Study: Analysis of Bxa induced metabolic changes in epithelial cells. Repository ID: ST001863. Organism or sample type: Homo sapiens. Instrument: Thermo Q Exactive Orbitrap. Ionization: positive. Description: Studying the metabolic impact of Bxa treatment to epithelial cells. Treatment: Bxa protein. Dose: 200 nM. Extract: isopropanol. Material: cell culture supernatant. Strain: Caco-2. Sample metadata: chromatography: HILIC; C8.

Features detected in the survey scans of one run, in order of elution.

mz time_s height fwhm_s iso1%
125.986 813 1.7e5 3 -
74.096 813 8.6e4 6 -
182.985 814 7.5e4 4 -
214.083 815 1.7e4 12 -
203.081 816 1.3e5 7 -
125.986 819 1.6e5 2 -
74.096 819 8.9e4 10 -
182.985 819 7.7e4 3 6
158.027 821 1.8e5 2 -
162.076 823 7.1e4 14 -
158.027 824 1.8e5 2 -
203.081 824 1.3e5 7 -
182.985 825 7.8e4 9 -
125.986 827 1.7e5 3 -
203.081 828 1.3e5 4 -
162.076 828 6.5e4 3 -
74.096 829 9.1e4 3 -
125.986 829 1.8e5 4 -
158.027 831 1.9e5 3 -
163.133 832 1.8e5 4 -
159.969 832 5.4e4 146 -
144.982 832 7.7e4 29 -
214.095 833 1.7e4 13 -
163.133 834 1.9e5 2 -
162.076 835 6.6e4 5 9
74.096 836 8.6e4 6 -
182.985 836 7.9e4 3 -
163.133 836 1.8e5 2 -
203.081 836 1.3e5 3 -
125.986 836 1.7e5 3 -
158.027 837 1.8e5 6 -
74.096 838 8.3e4 3 -
162.076 838 6.1e4 10 -
125.986 839 1.6e5 1 -
158.027 840 1.9e5 3 -
182.985 840 7.7e4 4 -
125.986 840 1.7e5 3 -
214.096 840 1.8e4 12 -
158.027 841 1.9e5 3 -
216.085 842 1.2e5 357 -
